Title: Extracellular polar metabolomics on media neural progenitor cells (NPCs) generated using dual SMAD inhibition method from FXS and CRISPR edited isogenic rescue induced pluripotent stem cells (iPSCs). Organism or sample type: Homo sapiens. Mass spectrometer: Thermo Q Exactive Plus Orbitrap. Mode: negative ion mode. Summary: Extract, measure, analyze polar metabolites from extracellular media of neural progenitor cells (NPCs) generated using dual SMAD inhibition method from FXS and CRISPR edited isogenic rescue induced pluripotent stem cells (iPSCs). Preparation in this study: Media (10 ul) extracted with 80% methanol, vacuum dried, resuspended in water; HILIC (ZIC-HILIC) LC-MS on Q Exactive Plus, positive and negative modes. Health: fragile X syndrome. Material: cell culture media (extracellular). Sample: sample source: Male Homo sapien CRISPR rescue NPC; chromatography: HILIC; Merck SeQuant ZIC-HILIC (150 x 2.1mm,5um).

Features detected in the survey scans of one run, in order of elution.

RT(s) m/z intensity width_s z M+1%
675 372.866 8.3e4 88 - -
676 156.954 7.5e4 10 - -
677 91.029 6.0e5 7 - -
677 74.992 2.2e5 62 - -
677 172.965 1.5e5 32 - -
677 124.006 1.2e5 77 - -
677 135.970 1.2e5 131 - -
677 263.041 1.2e5 16 - -
677 110.043 7.9e4 7 - -
677 126.019 6.9e4 9 - -
677 152.034 6.0e4 19 - -
677 120.995 5.8e4 10 - -
679 94.976 2.0e5 7 - -
679 155.035 1.2e5 10 - -
679 118.004 1.0e5 6 - -
679 213.078 8.4e4 7 - -
679 223.073 8.4e4 17 - -
679 267.100 8.3e4 14 - -
679 107.037 8.0e4 6 - -
679 218.068 6.8e4 19 - -
679 154.964 6.7e4 12 - -
679 215.093 6.6e4 6 - -
680 139.039 7.0e4 20 - -
682 194.939 3.3e5 90 - -
682 94.003 1.7e5 10 - -
682 228.915 7.6e4 78 - -
682 115.050 6.9e4 13 - -
682 187.097 5.9e4 6 - -
682 150.937 5.7e4 26 - -
683 293.891 4.0e5 89 - -
683 118.022 9.2e4 6 - -
683 170.082 6.5e4 14 - -
683 232.936 6.1e4 6 - -
683 366.887 6.0e4 77 - -
685 79.956 6.0e4 16 - -
686 370.869 4.9e5 85 - -
686 172.949 1.4e5 40 - -
688 172.963 1.1e5 27 - -
688 136.039 6.8e4 22 - -
688 215.093 6.6e4 9 - -
